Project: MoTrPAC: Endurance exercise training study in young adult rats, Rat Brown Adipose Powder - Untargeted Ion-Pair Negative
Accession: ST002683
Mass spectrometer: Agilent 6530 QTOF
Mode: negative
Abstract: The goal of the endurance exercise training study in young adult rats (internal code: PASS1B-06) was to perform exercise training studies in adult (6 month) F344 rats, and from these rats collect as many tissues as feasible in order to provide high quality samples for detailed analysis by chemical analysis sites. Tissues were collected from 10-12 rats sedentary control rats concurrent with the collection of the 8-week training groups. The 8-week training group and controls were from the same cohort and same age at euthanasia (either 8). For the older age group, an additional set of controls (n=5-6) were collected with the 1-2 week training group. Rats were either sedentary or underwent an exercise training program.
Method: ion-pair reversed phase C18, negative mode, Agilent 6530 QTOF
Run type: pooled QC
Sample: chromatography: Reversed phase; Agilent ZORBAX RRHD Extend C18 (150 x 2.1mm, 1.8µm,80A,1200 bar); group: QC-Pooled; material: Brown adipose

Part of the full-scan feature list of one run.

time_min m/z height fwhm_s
1.28 749.080 1.5e5 4
1.28 624.066 1.2e5 4
1.28 999.109 1.2e5 4
1.28 1124.124 8.6e4 3
1.28 881.165 4.9e4 4
1.28 1131.195 4.9e4 4
1.28 1006.180 4.2e4 4
1.28 79.958 3.7e4 8
1.28 1133.194 2.0e4 4
1.28 1008.178 1.4e4 4
1.28 991.172 1.4e4 4
1.30 124.008 4.5e5 8
1.30 249.022 2.4e5 6
1.30 630.120 1.2e5 4
1.30 880.149 8.7e4 4
1.30 755.135 7.8e4 4
1.30 1005.163 4.8e4 4
1.30 1012.231 1.9e4 4
1.30 1137.245 1.8e4 4
1.30 374.036 1.7e4 5
1.31 505.106 1.2e5 4
1.31 636.175 1.0e5 4
1.31 886.204 6.2e4 3
1.31 892.260 4.9e4 4
1.31 761.190 3.7e4 4
1.31 364.092 2.0e4 6
1.31 507.105 1.9e4 3
1.31 762.204 1.7e4 5
1.33 779.355 1.2e5 3
1.33 511.161 7.6e4 4
1.33 648.285 3.1e4 4
1.33 380.091 3.0e4 5
1.33 773.299 2.7e4 3
1.33 898.314 2.7e4 4
1.33 517.216 2.1e4 3
1.33 767.244 1.8e4 4
1.33 387.164 1.6e4 4
1.33 310.126 1.3e4 5
1.35 88.041 8.4e4 5
1.35 130.063 7.5e4 5
1.35 367.106 3.9e4 4
1.35 851.400 3.5e4 4
1.35 452.138 2.8e4 4
1.35 386.146 2.2e4 5
1.35 397.116 2.2e4 5
1.35 589.262 2.0e4 3
1.35 427.127 1.9e4 4
1.35 392.201 1.5e4 4
1.36 595.317 2.7e4 3
1.36 464.248 1.2e4 4
1.38 125.019 3.4e4 4
1.38 228.082 3.4e4 4
1.38 353.097 2.2e4 4
1.40 457.171 1.8e4 4
1.40 173.094 1.3e4 5
1.41 255.111 2.4e4 3
1.41 369.102 1.8e4 4
1.43 140.013 5.1e4 6
1.43 242.080 1.9e4 8
1.43 78.960 1.8e4 18
1.43 323.078 1.6e4 7
1.45 116.072 4.0e4 7
1.65 303.013 1.3e4 18
1.68 980.018 3.0e5 4
1.68 1037.932 5.3e4 4
1.68 982.993 2.5e4 4
1.75 111.020 2.2e4 7
1.81 319.076 1.6e4 6
1.83 148.044 2.8e4 8
1.83 226.083 2.1e4 10
1.83 230.047 1.9e4 9
1.83 306.033 1.7e4 9
1.83 375.134 1.4e4 7
1.83 388.035 1.3e4 9
1.90 141.017 1.8e4 27
1.93 234.976 1.8e4 30
1.95 217.003 3.6e4 22
2.03 381.010 1.7e4 18
2.03 299.006 1.7e4 21
2.05 463.013 1.2e4 17
2.19 383.124 1.3e4 8
2.21 180.066 4.6e4 8
2.21 283.164 2.3e4 7
2.23 333.143 2.1e4 9
2.29 151.026 5.1e4 13
2.38 441.153 1.8e4 12
2.39 283.164 7.7e4 7
2.39 430.224 3.4e4 7
2.39 589.319 2.1e4 7
2.39 583.300 2.0e4 7
2.39 518.245 1.6e4 8
2.39 442.262 1.3e4 7
2.39 396.139 1.2e4 12
2.41 243.062 7.1e4 13
2.41 374.157 6.8e4 8
2.41 130.088 4.9e4 8
2.41 436.242 3.9e4 7
2.41 289.184 2.6e4 7
2.41 365.168 2.1e4 9
2.41 448.196 1.7e4 7
2.41 377.123 1.4e4 9
2.41 601.272 1.4e4 7
2.41 530.199 1.4e4 8
2.41 380.177 1.3e4 8
2.43 359.150 2.6e4 10
2.43 212.091 1.9e4 22
2.43 512.226 1.9e4 9
2.44 288.077 2.0e4 24
2.44 130.944 1.8e4 16
2.46 116.929 1.2e5 16
2.48 370.080 1.6e4 26
2.51 117.929 1.4e4 16
2.56 217.003 2.6e4 30
2.58 141.017 1.4e4 29
2.61 381.009 1.3e4 20
2.63 234.976 1.8e4 32
2.63 299.006 1.4e4 24
3.69 267.074 2.0e4 7
3.76 146.046 4.4e4 12
3.76 315.081 3.7e4 10
3.79 245.971 2.1e4 8
3.79 331.046 2.0e4 9
3.79 183.971 1.9e4 7
3.89 116.929 4.0e4 11
3.91 267.074 1.8e4 9
4.24 158.939 1.4e4 23
4.26 217.003 1.9e4 26
4.27 234.976 1.5e4 28
4.29 980.018 5.0e5 4
4.29 1037.931 1.3e5 4
4.29 1051.945 2.9e4 4
4.29 1079.941 2.2e4 4
4.36 132.030 1.3e4 6
4.36 287.049 1.3e4 7
4.44 167.021 3.1e4 9
4.49 183.016 1.7e4 9
4.74 164.072 2.0e4 7
4.96 217.003 1.8e4 74
5.02 547.121 6.6e4 10
5.02 487.100 5.5e4 10
5.02 605.036 1.6e4 11
5.02 428.027 1.5e4 10
5.22 425.081 3.0e4 7
5.30 234.976 1.4e4 74
5.34 445.053 1.0e5 7
5.42 333.059 5.7e4 5
5.49 135.030 1.3e4 9
5.55 291.989 1.8e4 77
5.59 372.963 3.9e4 5
5.59 355.040 1.6e4 6
5.59 843.110 1.3e4 5
5.60 273.038 1.6e5 6
5.60 547.083 8.0e4 5
5.60 569.065 1.9e4 5
5.64 158.939 2.0e4 71
5.70 435.959 3.7e4 7
5.70 347.026 3.6e4 6
5.70 116.929 2.7e4 18
5.70 417.948 1.8e4 5
5.70 449.973 1.4e4 7
5.72 173.009 1.0e5 6
5.72 142.999 4.3e4 6
5.72 129.019 2.0e4 7
5.72 99.009 1.6e4 7
5.72 112.988 1.6e4 6
5.74 440.106 1.1e5 5
5.74 266.089 4.4e4 6
5.74 511.028 3.7e4 6
5.74 493.017 1.9e4 6
5.74 496.026 1.2e4 7
5.75 134.047 1.2e5 6
5.75 326.111 7.8e4 6
5.75 439.043 2.4e4 7
5.75 586.098 1.9e4 5
5.75 533.186 1.9e4 5
5.77 382.031 1.3e4 8
5.87 59.015 2.9e4 5
5.87 310.204 2.3e4 5
5.92 308.100 1.5e4 6
5.94 245.044 1.1e5 5
5.94 191.021 4.2e4 8
5.94 147.031 2.5e4 5
5.94 209.031 2.0e4 7
5.94 465.970 1.5e4 3
5.94 129.021 1.4e4 8
5.94 87.010 1.3e4 7
5.95 298.025 4.8e4 5
5.95 639.766 3.8e4 4
5.95 541.789 2.3e4 4
5.95 316.036 1.5e4 5
5.95 443.813 1.4e4 4
5.95 582.068 1.3e4 5
5.97 194.947 1.2e5 6
5.97 96.971 1.1e5 6
5.97 176.937 6.2e4 5
5.97 292.924 4.3e4 6
5.97 78.960 3.5e4 7
5.99 390.901 2.2e4 6
5.99 624.801 1.8e4 8
6.00 314.906 3.2e4 8
